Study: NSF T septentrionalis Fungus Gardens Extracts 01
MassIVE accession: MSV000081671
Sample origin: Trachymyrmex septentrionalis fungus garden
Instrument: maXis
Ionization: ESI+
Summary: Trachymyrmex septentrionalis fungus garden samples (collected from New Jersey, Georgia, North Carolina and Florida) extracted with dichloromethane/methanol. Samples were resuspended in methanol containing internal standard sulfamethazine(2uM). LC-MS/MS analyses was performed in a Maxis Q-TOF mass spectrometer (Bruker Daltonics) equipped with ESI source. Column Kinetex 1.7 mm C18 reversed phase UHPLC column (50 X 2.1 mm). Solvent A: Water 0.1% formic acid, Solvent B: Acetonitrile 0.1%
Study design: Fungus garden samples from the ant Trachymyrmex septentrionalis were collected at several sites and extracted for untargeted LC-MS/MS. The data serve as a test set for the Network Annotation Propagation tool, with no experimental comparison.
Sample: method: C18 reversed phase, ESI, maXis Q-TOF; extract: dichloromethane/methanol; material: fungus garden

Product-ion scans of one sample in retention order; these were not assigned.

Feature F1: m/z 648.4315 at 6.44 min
- 182.1176:26
- 184.0723:19
- 192.0914:14
- 203.1459:21
- 255.2499:14
- 272.2623:35
- 273.2680:18
- 279.2326:36
- 301.2114:13
- 317.2105:15
- 319.1436:14
- 323.1558:14
- 333.2005:15
- 337.2667:13
- 340.2821:17
- 350.3087:34
- 362.2394:13
- 366.0601:14
- 368.3208:72
- 392.3299:20
- 394.3447:15
- 418.3302:100
- 419.3218:20
- 420.3031:17
- 438.1280:18
- 438.2834:13
- 470.3414:13
- 479.3005:14
- 484.2159:13
- 492.2429:14
- 526.1482:18
- 544.7474:14
- 595.2573:15
- 645.3703:13
- 646.3824:16
- 646.4753:15

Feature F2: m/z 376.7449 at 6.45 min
- 179.1454:14
- 181.0524:17
- 182.0740:12
- 183.0937:12
- 184.0732:100
- 185.0849:10
- 185.1338:12
- 199.0238:8
- 221.1171:27
- 227.1537:11
- 229.1528:9
- 230.1073:20
- 230.1677:11
- 240.0974:8
- 241.1572:10
- 248.1567:10
- 275.2078:13
- 276.9247:12
- 277.2082:9
- 280.1752:12
- 282.2793:8
- 283.1853:14
- 298.0518:9
- 298.1133:9
- 299.1559:26
- 305.2205:13
- 309.0247:11
- 313.1701:12
- 317.2081:21
- 318.0481:10
- 323.2239:12
- 325.1722:10
- 342.2515:12
- 358.2364:13
- 375.2186:9
- 375.2422:11

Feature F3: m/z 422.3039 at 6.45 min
- 184.0759:13
- 185.0785:4
- 190.0895:6
- 193.1576:3
- 201.1653:3
- 203.1126:4
- 210.1329:4
- 219.1376:4
- 219.1769:4
- 221.1372:3
- 222.1189:3
- 223.0655:3
- 227.1457:4
- 244.9884:3
- 246.0028:3
- 251.1029:3
- 251.1583:4
- 253.1940:3
- 255.1677:3
- 269.1880:5
- 274.1440:4
- 278.1914:3
- 296.2045:3
- 298.1462:3
- 298.3238:3
- 302.1315:3
- 323.2015:3
- 333.1478:3
- 335.2031:4
- 351.1959:3
- 351.2686:3
- 393.2003:3
- 402.2337:3
- 405.2904:3
- 406.3080:3
- 422.3039:100

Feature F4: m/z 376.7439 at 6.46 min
- 184.0724:100
- 188.0874:17
- 198.1012:18
- 207.1005:11
- 213.0945:6
- 217.1223:14
- 233.1323:11
- 240.2417:8
- 247.1096:10
- 251.1324:18
- 257.1091:13
- 263.1451:10
- 265.1835:10
- 273.1874:9
- 281.1559:10
- 293.0565:13
- 299.1582:17
- 300.1671:12
- 302.2021:15
- 308.1480:15
- 311.2895:10
- 313.1729:12
- 317.2054:9
- 331.1801:4
- 342.9930:9
- 356.2879:12
- 357.2263:12
- 361.1749:6
- 375.2357:9

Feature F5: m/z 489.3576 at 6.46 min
- 184.0729:33
- 185.1335:24
- 189.1571:28
- 191.1850:20
- 201.1674:34
- 206.1634:19
- 207.1747:24
- 211.1212:21
- 218.1647:26
- 239.1781:29
- 243.2136:18
- 245.1625:17
- 247.0814:22
- 251.1118:20
- 251.1753:29
- 255.2058:18
- 257.1862:33
- 261.1161:23
- 268.1874:20
- 275.1603:17
- 284.0787:21
- 296.2630:24
- 317.2027:25
- 325.1844:20
- 370.3292:18
- 373.2703:42
- 374.1819:17
- 409.2803:19
- 424.3621:18
- 436.3354:19
- 443.3534:100
- 444.3589:42
- 453.2924:21
- 469.3342:27
- 471.3576:19
- 487.3443:27

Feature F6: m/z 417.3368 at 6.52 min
- 173.0921:37
- 173.1280:26
- 175.1106:52
- 184.0721:100
- 187.1131:37
- 187.1490:87
- 191.1068:89
- 197.1352:34
- 199.1113:27
- 203.1752:32
- 217.1963:35
- 221.1646:34
- 221.2247:33
- 227.1461:44
- 230.0172:49
- 237.0871:34
- 239.1710:31
- 245.1530:66
- 247.2475:28
- 251.1825:56
- 253.2046:43
- 269.1917:64
- 276.2717:27
- 298.2076:61
- 305.1893:40
- 321.2332:31
- 330.2939:29
- 344.3329:30
- 358.3119:61
- 377.2756:45
- 381.3123:38
- 385.2356:29
- 388.0894:35
- 399.3221:47
- 400.3235:64
- 417.3338:39

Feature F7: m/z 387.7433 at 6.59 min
- 184.0717:4
- 193.1238:2
- 199.1514:2
- 210.1456:2
- 221.1623:2
- 229.2124:2
- 247.0874:1
- 279.2339:2
- 282.2849:1
- 284.1711:2
- 285.1457:1
- 295.0679:1
- 302.6940:3
- 310.1471:3
- 315.1590:1
- 317.2031:12
- 317.7058:4
- 326.1447:2
- 330.7078:2
- 331.2003:3
- 333.1742:1
- 335.1767:2
- 338.2758:2
- 345.2368:7
- 353.2557:2
- 354.2384:1
- 359.7347:5
- 362.2210:2
- 365.2307:2
- 373.7454:20
- 374.2472:4
- 378.7376:5
- 379.2439:2
- 385.2209:2
- 387.7428:100

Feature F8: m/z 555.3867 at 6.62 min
- 178.1601:1
- 181.0994:2
- 197.1284:2
- 208.0062:2
- 212.1175:2
- 231.2177:2
- 239.0982:1
- 239.1832:2
- 271.2004:2
- 299.1441:2
- 303.2395:2
- 335.1872:2
- 340.1707:2
- 358.3140:1
- 365.2112:2
- 366.2492:2
- 386.1050:1
- 402.7090:2
- 405.7946:2
- 409.3242:19
- 410.3380:4
- 419.3086:2
- 485.0871:2
- 495.3624:58
- 496.3641:15
- 497.3699:2
- 498.3811:2
- 499.2956:2
- 501.3770:2
- 504.3911:2
- 521.2755:2
- 540.4293:2
- 552.4025:2
- 553.3100:3
- 553.3649:2
- 555.3867:100

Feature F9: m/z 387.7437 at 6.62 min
- 191.1732:5
- 201.0675:6
- 209.1397:5
- 211.0677:5
- 212.1636:6
- 240.1652:7
- 260.1613:6
- 261.2221:6
- 269.2416:5
- 275.1581:9
- 280.1881:5
- 280.8259:5
- 282.2842:6
- 283.1768:5
- 288.6895:6
- 300.1658:5
- 305.8666:6
- 317.2080:13
- 319.1932:5
- 322.1855:8
- 324.1784:6
- 327.2501:6
- 335.1821:9
- 336.1811:6
- 345.2340:6
- 349.2401:8
- 350.3112:6
- 352.3792:5
- 356.1982:5
- 365.8946:9
- 366.1696:5
- 373.7531:26
- 374.2503:9
- 374.7508:9
- 385.2289:5
- 387.7434:100

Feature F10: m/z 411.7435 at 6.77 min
- 173.1343:1
- 184.0730:1
- 189.1733:1
- 214.1724:1
- 215.1858:1
- 217.1579:1
- 225.1276:1
- 225.2053:1
- 239.1395:1
- 242.1234:1
- 281.1754:2
- 305.6946:2
- 313.2704:1
- 319.1845:1
- 324.2024:1
- 332.1958:1
- 341.2063:6
- 341.7065:3
- 342.2043:3
- 346.6952:1
- 347.9203:1
- 355.2102:2
- 362.2341:3
- 375.7220:1
- 376.2243:2
- 389.2213:2
- 397.7447:17
- 398.2472:6
- 398.7482:3
- 399.2494:2
- 402.7318:2
- 403.2417:1
- 406.1950:1
- 409.2619:3
- 409.3100:1
- 411.7431:100

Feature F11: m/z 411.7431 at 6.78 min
- 166.0710:2
- 184.0748:9
- 201.1650:4
- 205.1575:2
- 231.1805:2
- 233.1173:2
- 240.0998:2
- 244.1361:2
- 279.2111:4
- 281.1789:2
- 299.1545:2
- 307.1820:2
- 311.1964:3
- 311.2360:2
- 332.7234:2
- 340.2601:2
- 341.2047:9
- 341.7017:5
- 343.2026:2
- 354.2224:2
- 354.7102:2
- 355.1944:3
- 360.1993:2
- 362.2255:6
- 362.7272:5
- 363.2294:3
- 365.2914:2
- 368.3223:2
- 371.2198:2
- 374.2839:2
- 376.2527:2
- 397.7441:22
- 398.2445:4
- 398.7461:3
- 409.2521:4
- 411.7418:100

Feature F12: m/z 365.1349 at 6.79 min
- 175.1627:25
- 184.0733:50
- 195.1906:61
- 206.0469:70
- 208.1784:78
- 215.1271:100
- 227.1444:28
- 243.0912:66
- 254.1600:60
- 269.1814:41
- 271.1293:71
- 283.2363:57
- 319.1970:49
- 322.0412:42
- 322.2662:27
- 345.1794:35
- 351.1917:49

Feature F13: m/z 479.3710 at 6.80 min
- 177.1628:45
- 184.0702:75
- 185.1332:98
- 201.1577:48
- 206.2065:54
- 207.1025:76
- 208.1106:49
- 215.1808:56
- 223.1393:43
- 225.1610:45
- 226.1745:57
- 231.1634:43
- 241.2011:73
- 250.1703:46
- 255.2044:51
- 259.2181:58
- 285.1826:62
- 287.2007:50
- 295.2379:78
- 301.2183:73
- 313.2532:45
- 317.1273:49
- 326.1248:44
- 327.2396:82
- 359.2516:48
- 373.2527:53
- 376.2143:62
- 379.3369:100
- 383.2286:42
- 388.2185:47
- 407.3284:58
- 411.7484:45
- 425.3489:52
- 426.3414:61
- 445.2966:63
- 464.2221:46

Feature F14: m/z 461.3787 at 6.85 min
- 177.1258:14
- 183.1728:15
- 184.0710:18
- 189.0931:20
- 189.1609:16
- 191.1405:22
- 197.1325:16
- 199.1316:18
- 203.1373:20
- 205.1596:30
- 206.1616:16
- 207.1183:20
- 207.1707:30
- 211.2052:20
- 219.1392:17
- 221.1487:14
- 223.1464:21
- 247.0838:24
- 267.1747:16
- 270.1909:18
- 273.2559:18
- 277.2215:18
- 281.1638:16
- 285.1859:23
- 286.1485:18
- 288.1990:19
- 300.2709:17
- 354.2516:15
- 361.1842:16
- 375.3240:100
- 376.3296:25
- 381.3663:15
- 393.3327:19
- 442.3718:15
- 447.3176:15
- 459.3637:29

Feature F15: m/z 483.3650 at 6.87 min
- 170.0565:11
- 186.0197:14
- 186.0789:12
- 188.0850:15
- 195.1119:12
- 204.1497:11
- 205.1714:12
- 211.0600:15
- 217.1607:12
- 228.1805:12
- 249.1629:12
- 259.1337:12
- 265.1122:15
- 274.0457:14
- 276.1609:11
- 299.0661:12
- 306.3187:12
- 307.1371:11
- 310.3065:25
- 324.1759:16
- 336.1962:11
- 358.2379:12
- 363.0707:14
- 372.8032:17
- 373.1635:14
- 399.2838:16
- 402.9966:16
- 421.3040:16
- 423.0641:11
- 464.3820:13
- 468.3751:14
- 480.3192:13
- 480.3744:11
- 481.2875:18
- 481.3255:23
- 483.3645:100

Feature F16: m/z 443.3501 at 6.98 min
- 175.1148:100
- 175.1586:60
- 181.0966:45
- 185.1336:63
- 199.1179:49
- 200.1525:68
- 201.1737:45
- 203.1094:64
- 207.1192:55
- 211.1106:46
- 225.1274:66
- 225.1659:53
- 230.1940:48
- 236.1518:50
- 241.0768:49
- 241.1609:48
- 244.1790:48
- 253.1219:46
- 253.1600:48
- 256.1867:46
- 257.1967:53
- 279.2304:55
- 305.1876:62
- 308.2169:51
- 309.2210:56
- 351.2664:51
- 353.2190:47
- 363.1546:47
- 370.2874:51
- 372.2209:51
- 381.3085:70
- 408.3271:44
- 414.2688:52
- 414.3358:60
- 441.3378:78
- 441.7706:48

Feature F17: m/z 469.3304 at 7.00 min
- 175.1512:14
- 179.1471:22
- 183.1163:15
- 187.1469:36
- 193.0900:15
- 197.0167:14
- 199.1517:22
- 201.1683:17
- 204.0710:14
- 205.0712:13
- 217.1565:17
- 218.1686:14
- 221.1540:14
- 229.1908:14
- 236.1309:15
- 239.1853:13
- 240.9500:16
- 241.1307:17
- 251.1417:17
- 263.1803:21
- 265.9476:16
- 267.3027:13
- 273.1855:15
- 279.1774:13
- 285.1878:17
- 290.0957:16
- 300.1018:17
- 303.2217:17
- 310.2274:17
- 336.1789:12
- 336.3236:17
- 359.1311:13
- 395.1990:16
- 421.3062:13
- 423.3229:29
- 469.3278:100

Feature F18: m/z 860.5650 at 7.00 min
- 184.0734:100
- 185.0784:9
- 186.0750:3
- 222.1350:4
- 234.1283:5
- 271.0987:4
- 272.0736:5
- 283.0230:4
- 305.1715:3
- 351.2495:10
- 352.2521:3
- 359.2021:4
- 393.0836:3
- 437.3410:4
- 443.3605:3
- 458.2132:4
- 489.7117:4
- 520.3538:3
- 535.2913:4
- 559.6998:5
- 585.3378:4
- 600.4971:3
- 608.2694:4
- 672.4333:4
- 674.4288:4
- 706.6863:4
- 716.4787:3
- 794.5201:5
- 807.4455:3
- 810.5143:4
- 842.5685:13
- 843.5547:9
- 844.5770:8
- 845.5665:5
- 858.5439:10
- 860.5663:7

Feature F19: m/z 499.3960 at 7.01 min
- 187.1481:4
- 197.1346:4
- 198.1290:5
- 215.0576:4
- 215.1388:3
- 215.1824:4
- 218.1540:4
- 230.0866:6
- 233.1588:5
- 236.1552:8
- 237.0731:8
- 239.1764:6
- 240.1249:4
- 241.1530:6
- 246.1092:4
- 267.0872:4
- 268.2994:4
- 269.1695:5
- 269.2949:4
- 275.1396:6
- 276.0546:5
- 279.2939:4
- 291.1145:6
- 310.3216:4
- 312.2296:4
- 317.2986:4
- 319.2063:5
- 347.2194:3
- 371.2095:4
- 380.1770:4
- 437.2856:4
- 440.3124:4
- 482.3951:6
- 497.3270:8
- 497.3715:6
- 499.3967:100

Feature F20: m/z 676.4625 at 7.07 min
- 183.1154:9
- 184.0724:55
- 184.1209:8
- 185.0782:8
- 196.1341:18
- 209.1367:6
- 214.1419:11
- 234.1396:6
- 243.1504:8
- 247.2469:6
- 265.2533:10
- 277.1153:6
- 279.2249:12
- 282.2792:15
- 300.2906:29
- 301.2890:8
- 342.3003:7
- 378.3353:8
- 380.2401:9
- 396.3442:50
- 404.3477:10
- 420.3472:14
- 422.3548:9
- 428.3567:22
- 446.3631:100
- 447.3644:40
- 448.3753:8
- 449.2183:7
- 449.3842:6
- 464.3706:22
- 465.3770:7
- 466.3918:6
- 478.3869:6
- 480.4016:10
- 643.3605:7
- 674.5083:8

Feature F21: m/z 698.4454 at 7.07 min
- 184.0743:26
- 233.1135:3
- 235.1152:3
- 263.2350:2
- 267.2589:3
- 273.2184:3
- 293.2036:2
- 304.0392:3
- 311.1496:3
- 325.1084:3
- 347.2206:4
- 384.3133:3
- 395.2287:3
- 401.1713:2
- 413.2516:2
- 433.3311:2
- 451.3513:3
- 472.3118:2
- 489.8139:2
- 543.3170:3
- 549.2181:3
- 560.1821:3
- 590.8561:3
- 601.5172:2
- 627.4506:3
- 641.1832:2
- 659.3468:2
- 667.3517:2
- 669.3667:3
- 695.4297:6
- 695.5094:3
- 696.3877:4
- 696.4402:7
- 696.4799:4
- 696.5278:5
- 698.4440:100

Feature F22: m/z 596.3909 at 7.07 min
- 171.0786:11
- 207.1001:13
- 213.1553:11
- 217.1594:17
- 231.2144:10
- 239.1781:14
- 241.1148:11
- 253.1514:11
- 282.2827:12
- 308.9402:10
- 309.1018:9
- 334.2032:10
- 341.1665:9
- 352.1612:11
- 358.7150:9
- 361.3278:13
- 374.1316:10
- 381.1441:9
- 390.6937:9
- 415.2337:12
- 427.3544:10
- 429.2133:9
- 439.3617:11
- 442.3530:10
- 455.3730:100
- 456.3817:24
- 457.3680:17
- 480.3513:10
- 498.2932:9
- 528.2665:11
- 535.2955:14
- 559.2993:12
- 577.3276:12
- 587.4089:12
- 593.3384:12
- 594.3791:14

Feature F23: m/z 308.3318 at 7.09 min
- 174.9185:13
- 201.0184:7
- 214.1136:17
- 221.1939:10
- 225.1018:7
- 234.1557:16
- 241.2000:9
- 247.1236:11
- 271.2041:9
- 274.8792:9
- 277.1742:6
- 308.3331:100

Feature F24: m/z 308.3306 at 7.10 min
- 175.1226:10
- 185.1258:7
- 229.0713:13
- 255.0950:8
- 263.1688:12
- 263.1949:10
- 306.2699:12
- 308.3288:100

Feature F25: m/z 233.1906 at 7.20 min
- 173.1378:13
- 191.1132:10
- 202.1366:11
- 203.1825:13
- 217.1603:100
- 218.1694:11
- 233.1916:92

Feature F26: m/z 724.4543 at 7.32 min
- 184.0755:100
- 184.1469:13
- 261.1266:12
- 299.1592:13
- 305.0963:13
- 327.2391:13
- 329.1812:12
- 352.2960:12
- 383.3530:14
- 385.3447:33
- 386.3491:13
- 387.3485:12
- 399.7664:17
- 423.1018:14
- 467.3760:23
- 468.3680:20
- 470.2943:12
- 502.3274:13
- 521.4079:12
- 541.3823:94
- 542.3982:50
- 548.3526:14
- 552.4211:13
- 564.3600:16
- 577.3526:12
- 589.2262:13
- 636.4147:12
- 664.6237:14
- 665.3779:40
- 666.3820:26
- 676.4462:12
- 679.4367:15
- 705.4751:13
- 721.4811:16
- 722.3625:14
- 722.4959:13

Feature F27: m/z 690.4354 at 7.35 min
- 180.0612:7
- 181.1228:7
- 184.0744:100
- 221.1089:6
- 221.1322:8
- 233.1985:7
- 259.1223:8
- 263.2289:11
- 271.1747:6
- 287.1258:6
- 287.1883:13
- 297.2392:8
- 301.1937:7
- 304.0810:8
- 306.2781:7
- 316.0656:7
- 337.2672:8
- 378.2347:10
- 385.3372:6
- 410.7264:7
- 415.7048:7
- 447.3119:8
- 467.2286:7
- 502.3206:8
- 517.4025:9
- 549.3111:8
- 549.4086:34
- 550.4218:30
- 551.4053:7
- 557.3209:7
- 621.4019:7
- 629.4197:9
- 654.3920:7
- 675.4256:9
- 687.4271:10
- 688.4532:9

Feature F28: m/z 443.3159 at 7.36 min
- 177.0994:27
- 184.0726:41
- 187.1045:29
- 187.1458:41
- 189.0901:44
- 189.1268:32
- 189.1605:26
- 201.1649:100
- 205.1582:27
- 209.1114:26
- 211.1451:49
- 213.1676:29
- 215.1470:37
- 217.1597:43
- 217.1939:29
- 218.1991:27
- 233.1989:31
- 234.1381:26
- 240.1830:29
- 243.0993:24
- 243.1792:32
- 245.1973:36
- 247.2093:32
- 254.2026:41
- 255.1739:45
- 262.1655:25
- 265.1975:33
- 307.2377:36
- 325.2440:24
- 347.2687:31
- 365.2813:39
- 389.3265:31
- 397.2271:30
- 407.3278:41
- 423.3569:40
- 426.3125:25

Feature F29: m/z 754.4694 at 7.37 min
- 184.0726:100
- 184.1015:8
- 185.0802:9
- 191.0932:9
- 209.1214:9
- 215.1773:9
- 219.1181:9
- 223.1372:8
- 235.0813:9
- 246.1110:8
- 287.1665:8
- 291.1972:8
- 313.2509:8
- 313.2764:21
- 325.1928:9
- 341.1618:8
- 353.3095:9
- 369.1299:9
- 404.3533:9
- 414.2019:8
- 425.3135:10
- 438.2969:11
- 491.3720:11
- 492.3760:12
- 571.3917:43
- 580.2897:8
- 650.4365:11
- 653.4128:8
- 695.3885:20
- 696.4003:11
- 697.3832:8
- 735.4280:9
- 736.7197:10
- 752.4325:16
- 752.4991:13
- 754.4661:25

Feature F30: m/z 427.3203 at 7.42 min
- 174.1332:51
- 181.0853:42
- 183.1119:38
- 184.0718:45
- 185.1306:59
- 186.1060:76
- 191.1440:42
- 201.1293:76
- 205.1561:84
- 210.1307:39
- 213.1653:51
- 215.1501:47
- 215.1834:39
- 219.2152:46
- 236.1686:38
- 243.2180:46
- 253.1951:61
- 257.1906:81
- 262.2171:40
- 267.1752:50
- 275.1668:40
- 285.1810:59
- 299.1957:42
- 299.2724:37
- 301.2467:45
- 302.2656:42
- 324.2751:44
- 336.1958:40
- 369.1272:98
- 376.3233:40
- 381.0417:42
- 381.1959:42
- 382.3108:39
- 393.3578:100
- 409.3494:62
- 425.3525:57
